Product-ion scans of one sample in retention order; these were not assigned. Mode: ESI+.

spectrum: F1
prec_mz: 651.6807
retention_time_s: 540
mz: [252.2689, 253.2717, 264.2688, 265.2722, 282.2795, 283.2827, 603.6242, 615.6252, 633.6345]
intensity: [4, 3, 38, 31, 7, 5, 5, 18, 100]

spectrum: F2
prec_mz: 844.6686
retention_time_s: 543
mz: [116.9690, 184.0735, 185.0785, 195.0356, 632.6263, 650.5665, 786.5971]
intensity: [5, 24, 3, 100, 4, 2, 19]

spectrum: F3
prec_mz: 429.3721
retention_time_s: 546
mz: [137.0954, 149.0983, 163.1071, 165.0908, 173.1305, 177.0915, 187.1092, 195.0352, 201.1281, 205.1204, 219.1389, 235.0692, 247.1665, 329.0093, 371.0535, 383.3282, 401.3384, 429.3694]
intensity: [2, 2, 2, 22, 2, 2, 2, 7, 2, 3, 3, 2, 2, 3, 18, 2, 2, 100]

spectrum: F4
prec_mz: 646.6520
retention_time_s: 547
mz: [217.0130, 252.2700, 264.2668, 266.2882, 278.2847, 282.2792, 292.2993, 296.2989, 368.3824, 370.3651, 441.2924, 453.0892, 611.5594, 611.5792, 616.6179, 616.6600, 628.6453, 646.6439]
intensity: [1, 1, 14, 2, 19, 2, 2, 3, 2, 1, 1, 2, 2, 5, 1, 1, 6, 100]

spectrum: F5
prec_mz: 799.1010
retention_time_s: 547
mz: [217.0178, 393.0347, 411.0452, 587.0586, 605.0753, 799.1003]
intensity: [57, 3, 100, 7, 34, 25]

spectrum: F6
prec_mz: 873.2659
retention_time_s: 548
mz: [59.0633, 184.0730, 195.0366, 411.0446, 576.5056, 648.5665, 811.4974, 813.6095, 815.6962, 837.6815, 873.2695]
intensity: [6, 16, 1, 1, 1, 1, 1, 1, 1, 1, 100]

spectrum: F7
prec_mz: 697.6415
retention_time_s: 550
mz: [59.0629, 264.2625, 293.2091, 294.2112, 328.3061, 339.2883, 340.2884, 341.3015, 369.3490, 370.3564, 424.3485, 580.5342, 582.5433, 652.6605, 661.6772, 679.6793, 695.3855, 697.6406]
intensity: [17, 1, 1, 1, 1, 4, 2, 2, 4, 8, 1, 1, 13, 1, 1, 8, 1, 100]

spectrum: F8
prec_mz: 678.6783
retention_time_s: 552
mz: [264.2668, 278.2857, 292.2985, 310.3045, 310.3191, 368.3883, 369.3542, 381.3174, 580.5362, 642.6351, 642.6516, 642.6738, 643.6009, 660.6610, 678.6741]
intensity: [5, 15, 2, 3, 3, 2, 6, 2, 11, 4, 3, 2, 2, 94, 100]

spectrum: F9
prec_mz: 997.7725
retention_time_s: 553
mz: [59.0629, 307.2965, 429.3724, 430.3813, 445.3673, 488.4310, 503.4260, 504.4261, 997.7759]
intensity: [2, 2, 87, 14, 36, 6, 2, 4, 100]

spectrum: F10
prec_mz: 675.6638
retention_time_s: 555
mz: [360.3522, 640.6263, 658.6375, 675.6587]
intensity: [38, 100, 3, 8]

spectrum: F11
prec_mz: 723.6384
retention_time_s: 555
mz: [59.0629, 323.2266, 335.2140, 340.3011, 360.3559, 369.3554, 379.2576, 608.5557, 608.5807, 640.6303, 663.5241, 664.6540, 675.5955, 688.6459, 705.6291, 706.4896, 706.6288, 723.6370]
intensity: [14, 4, 1, 1, 6, 1, 1, 2, 1, 10, 5, 1, 2, 1, 1, 3, 1, 100]

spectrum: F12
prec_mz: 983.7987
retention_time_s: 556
mz: [427.3588, 429.3716, 430.3761, 431.3664, 445.3677, 446.3744, 503.4216, 789.6127, 907.7565, 983.8008]
intensity: [2, 100, 4, 4, 37, 4, 4, 4, 4, 90]

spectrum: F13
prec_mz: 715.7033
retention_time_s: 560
mz: [59.0621, 165.0953, 195.0368, 369.3599, 370.3411, 370.3602, 445.2030, 678.1108, 713.3731]
intensity: [100, 5, 4, 5, 3, 3, 4, 3, 3]

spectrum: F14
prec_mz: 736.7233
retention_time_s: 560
mz: [59.0623, 179.0036, 431.2748, 437.3601, 439.3741, 463.3712, 465.3953, 491.4088, 547.4647, 575.4981, 603.5109, 637.6625, 660.6656, 676.5984, 701.5726, 719.5650, 719.6071, 736.7300]
intensity: [9, 3, 3, 5, 4, 4, 4, 3, 3, 6, 2, 8, 5, 3, 10, 3, 4, 100]

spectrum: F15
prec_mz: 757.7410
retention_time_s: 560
mz: [55.0570, 83.0876, 100.1130, 184.0731, 337.2413, 338.2464, 355.2526, 356.2529, 398.2997, 675.5886, 696.5888, 697.5842, 697.6317, 698.5665, 757.7396]
intensity: [1, 1, 28, 2, 9, 5, 3, 2, 1, 40, 3, 27, 1, 2, 100]

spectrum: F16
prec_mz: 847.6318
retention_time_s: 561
mz: [116.9680, 184.0712, 195.0356, 680.6294, 681.6264, 789.6119, 830.7225, 847.6364]
intensity: [5, 4, 100, 10, 3, 4, 4, 48]

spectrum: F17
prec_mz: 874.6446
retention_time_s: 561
mz: [195.0364, 217.0175, 601.5153, 680.6208, 816.7122, 874.6483]
intensity: [3, 48, 2, 100, 2, 97]

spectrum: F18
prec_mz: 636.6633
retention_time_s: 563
mz: [268.3001, 286.3102, 368.3886, 601.5155, 618.6517, 636.6610]
intensity: [20, 3, 8, 1, 29, 100]

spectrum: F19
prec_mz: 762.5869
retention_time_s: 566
mz: [184.0729, 185.0752, 463.3837, 465.3931, 489.3930, 491.3999, 505.4284, 519.4377, 547.4857, 575.4977, 601.5023, 601.5311, 603.5414, 680.6196, 680.6498, 686.6426, 702.6100, 762.5952]
intensity: [16, 2, 8, 5, 4, 4, 2, 3, 3, 4, 1, 2, 5, 15, 2, 1, 3, 100]

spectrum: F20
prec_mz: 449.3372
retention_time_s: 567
mz: [59.0625, 116.9683, 195.0363, 196.0399, 197.0391, 253.0955, 254.0922, 255.0931, 361.0333, 387.0872, 389.0501, 390.0724, 431.3205, 449.3412]
intensity: [100, 4, 12, 7, 4, 3, 4, 10, 2, 5, 6, 2, 6, 91]

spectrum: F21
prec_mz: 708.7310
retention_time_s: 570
mz: [59.0631, 184.0748, 257.2317, 295.2198, 367.3365, 369.3560, 393.3401, 411.3629, 435.3735, 593.5590, 603.5447, 650.6916, 673.6079, 691.4747, 691.5750, 708.7291]
intensity: [15, 5, 2, 9, 6, 34, 5, 3, 1, 1, 3, 1, 9, 6, 7, 100]

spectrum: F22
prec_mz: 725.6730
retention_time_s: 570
mz: [59.0622, 369.3545, 469.3576, 542.5047, 666.4727, 666.5018, 666.5394, 707.6923, 707.7318]
intensity: [100, 7, 15, 28, 26, 10, 4, 9, 19]

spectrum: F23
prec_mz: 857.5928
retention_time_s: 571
mz: [59.0629, 116.9683, 184.0708, 195.0354, 575.5004, 663.5334, 663.5551, 737.4457, 761.4790, 762.5049, 774.5444, 792.5491, 792.5945, 797.4584, 798.4808, 799.6516, 822.6053, 840.6019]
intensity: [7, 7, 15, 100, 5, 5, 6, 6, 11, 41, 28, 28, 6, 12, 6, 4, 10, 5]

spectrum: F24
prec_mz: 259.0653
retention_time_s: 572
mz: [97.9910, 98.9746, 156.9657, 158.0131, 165.1341, 181.1283, 199.0317, 217.0190, 218.0158, 218.0307, 241.0156, 259.0672]
intensity: [1, 10, 1, 20, 2, 1, 1, 5, 2, 4, 2, 100]

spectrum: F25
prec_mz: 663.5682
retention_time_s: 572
mz: [135.1169, 147.1164, 161.1327, 243.2079, 277.2178, 295.2264, 369.3499, 439.1979, 495.2614, 551.3384, 607.3849, 663.5660]
intensity: [2, 3, 4, 4, 11, 29, 100, 3, 5, 4, 5, 64]

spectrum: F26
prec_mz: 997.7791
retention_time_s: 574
mz: [167.0712, 184.0706, 289.2881, 403.3579, 427.3566, 429.3711, 430.3800, 431.3661, 445.3682, 446.3756, 485.4104, 488.4306, 503.4221, 504.4214, 921.7015, 937.5967, 939.7266, 997.7813]
intensity: [5, 2, 2, 2, 2, 30, 8, 2, 69, 14, 4, 4, 11, 3, 2, 2, 4, 100]

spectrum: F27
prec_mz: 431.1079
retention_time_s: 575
mz: [116.9675, 134.9771, 195.0355, 237.0831, 431.1080]
intensity: [19, 4, 70, 100, 8]

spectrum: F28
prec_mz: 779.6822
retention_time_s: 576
mz: [59.0623, 221.0490, 222.0490, 237.0435, 323.2250, 379.2855, 473.3238, 474.3341, 492.3366, 714.5830, 719.5785, 726.6205, 732.5839, 743.4324, 744.6217, 761.6512, 762.6238, 762.6511]
intensity: [11, 15, 7, 4, 5, 6, 9, 17, 9, 4, 14, 9, 6, 4, 100, 4, 16, 6]

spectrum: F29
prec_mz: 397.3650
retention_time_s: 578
mz: [57.0431, 59.0652, 71.0830, 119.0696, 149.0235, 150.0305, 217.0097, 232.9821, 277.0183, 338.1175, 339.1616, 380.2114, 397.3661]
intensity: [1, 1, 2, 2, 4, 2, 1, 2, 1, 2, 2, 10, 100]

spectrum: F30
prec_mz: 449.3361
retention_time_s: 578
mz: [59.0631, 116.9622, 195.0378, 196.0433, 197.0430, 255.0889, 255.1937, 344.9458, 389.0175, 449.3378]
intensity: [100, 9, 12, 3, 4, 12, 5, 6, 6, 93]

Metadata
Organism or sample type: Homo sapiens
Method: positive mode QTOF
Material: fasted plasma
Clinical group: bipolar disorder (type I)
Title: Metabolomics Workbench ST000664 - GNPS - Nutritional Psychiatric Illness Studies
